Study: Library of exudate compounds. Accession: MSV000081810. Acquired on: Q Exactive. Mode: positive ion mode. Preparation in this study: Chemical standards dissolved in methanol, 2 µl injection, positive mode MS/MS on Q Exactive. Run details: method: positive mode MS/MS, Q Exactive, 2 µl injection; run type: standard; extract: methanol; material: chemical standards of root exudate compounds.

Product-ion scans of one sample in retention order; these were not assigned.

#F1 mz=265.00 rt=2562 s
strong at m/z 223.978,241.988,256.004.
weak at m/z 196.967,237.992.

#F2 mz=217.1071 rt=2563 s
strong at m/z 155.071,173.082,217.107.
medium at m/z 89.061,111.045,199.097.
weak at m/z 59.996,101.061,129.055,130.033,147.065,174.085,183.102,201.114.

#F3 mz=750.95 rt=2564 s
strong at m/z 473.960.
medium at m/z 250.989,464.956,696.919.
weak at m/z 81.024,197.059,204.966,223.978,239.851,241.988,259.127,446.950.

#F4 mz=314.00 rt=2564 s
strong at m/z 91.055,149.024,272.971.
medium at m/z 92.058.
weak at m/z 150.027.

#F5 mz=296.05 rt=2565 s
strong at m/z 184.020,240.083,250.989,269.037.
medium at m/z 88.077.
weak at m/z 59.050,70.019,71.037,101.061,106.869,223.978,241.987.

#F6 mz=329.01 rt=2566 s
strong at m/z 98.985,174.993.
medium at m/z 176.990,252.998.
weak at m/z 251.001,329.005.

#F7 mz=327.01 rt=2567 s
strong at m/z 98.985,174.993.
medium at m/z 251.001.

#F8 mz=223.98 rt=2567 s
strong at m/z 149.024,177.056.
medium at m/z 150.027,196.967,223.977.
weak at m/z 73.030,110.026,158.957,167.995,178.059.

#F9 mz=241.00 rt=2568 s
strong at m/z 213.993,223.977,232.004.
weak at m/z 103.076,195.124,196.967.

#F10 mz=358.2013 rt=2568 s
strong at m/z 191.107,358.202.
medium at m/z 161.097.
weak at m/z 135.081,192.111.

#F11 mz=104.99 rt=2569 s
strong at m/z 50.981,53.927,58.066,60.082,62.883.

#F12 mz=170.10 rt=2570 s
strong at m/z 72.045,89.072,170.097.
medium at m/z 83.087.
weak at m/z 93.071,101.060,107.086,109.138,111.093,125.097,153.092.
